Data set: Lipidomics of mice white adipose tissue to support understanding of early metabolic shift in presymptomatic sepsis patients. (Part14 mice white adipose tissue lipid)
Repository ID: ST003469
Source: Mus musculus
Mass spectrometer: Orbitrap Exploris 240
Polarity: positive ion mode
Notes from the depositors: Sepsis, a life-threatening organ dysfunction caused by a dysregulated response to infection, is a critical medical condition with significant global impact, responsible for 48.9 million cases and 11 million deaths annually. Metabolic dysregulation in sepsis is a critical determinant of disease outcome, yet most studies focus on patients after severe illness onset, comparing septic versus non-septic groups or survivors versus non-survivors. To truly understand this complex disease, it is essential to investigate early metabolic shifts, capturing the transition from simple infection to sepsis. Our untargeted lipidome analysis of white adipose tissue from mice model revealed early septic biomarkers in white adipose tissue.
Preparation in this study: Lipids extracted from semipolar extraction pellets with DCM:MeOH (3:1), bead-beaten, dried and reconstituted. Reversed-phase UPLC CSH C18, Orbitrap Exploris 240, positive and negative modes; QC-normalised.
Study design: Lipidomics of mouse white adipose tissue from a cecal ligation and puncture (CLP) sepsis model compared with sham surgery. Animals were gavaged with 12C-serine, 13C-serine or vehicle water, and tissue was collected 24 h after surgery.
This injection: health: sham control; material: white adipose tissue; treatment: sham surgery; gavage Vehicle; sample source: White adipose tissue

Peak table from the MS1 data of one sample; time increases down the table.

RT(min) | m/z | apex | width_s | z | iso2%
3.27 | 651.102 | 8.5e5 | 3 | 1 | 60
3.27 | 597.136 | 3.7e5 | 3 | - | -
3.27 | 834.735 | 2.8e5 | 2 | - | -
3.27 | 438.379 | 2.7e5 | 41 | 1 | -
3.27 | 482.530 | 2.6e5 | 5 | - | -
3.28 | 447.099 | 3.0e6 | 4 | 1 | 20
3.28 | 582.207 | 1.8e6 | 4 | 1 | 39
3.28 | 575.105 | 1.2e6 | 4 | 1 | 38
3.28 | 415.037 | 8.7e5 | 5 | - | -
3.28 | 391.284 | 7.9e5 | 4 | 1 | -
3.28 | 464.374 | 5.2e5 | 5 | 1 | -
3.28 | 416.037 | 4.1e5 | 3 | - | -
3.28 | 413.267 | 3.6e5 | 4 | - | -
3.28 | 436.343 | 2.9e5 | 3 | - | -
3.28 | 976.533 | 2.5e5 | 3 | - | -
3.29 | 559.131 | 1.2e6 | 5 | 1 | 36
3.29 | 596.223 | 1.1e6 | 5 | 1 | 33
3.30 | 503.108 | 2.7e6 | 5 | 1 | 31
3.30 | 778.211 | 1.5e6 | 4 | 1 | 64
3.30 | 524.131 | 9.2e5 | 3 | 1 | 38
3.30 | 507.103 | 7.0e5 | 4 | 1 | -
3.30 | 431.068 | 6.1e5 | 5 | 1 | 22
3.30 | 834.275 | 2.3e5 | 5 | 1 | -
3.31 | 611.168 | 3.1e6 | 4 | 1 | 39
3.31 | 521.118 | 2.9e6 | 3 | 1 | 37
3.31 | 656.226 | 2.1e6 | 4 | 1 | 37
3.31 | 568.192 | 1.3e6 | 4 | 1 | 34
3.31 | 684.257 | 7.0e5 | 4 | 1 | 29
3.32 | 649.124 | 5.7e5 | 5 | 1 | 52
3.32 | 764.159 | 4.4e5 | 5 | 1 | 40
3.33 | 688.161 | 6.6e5 | 5 | 1 | 42
3.33 | 633.150 | 6.0e5 | 4 | 1 | 33
3.34 | 430.389 | 5.2e5 | 4 | 1 | -
3.34 | 388.342 | 2.7e5 | 3 | - | -
3.34 | 896.221 | 2.7e5 | 5 | 1 | 83
3.35 | 593.158 | 2.4e6 | 3 | 1 | 40
3.35 | 259.190 | 1.8e6 | 3 | 1 | -
3.35 | 840.158 | 1.3e6 | 3 | 1 | 66
3.35 | 444.405 | 1.0e6 | 4 | 1 | -
3.35 | 416.374 | 1.0e6 | 4 | 1 | -
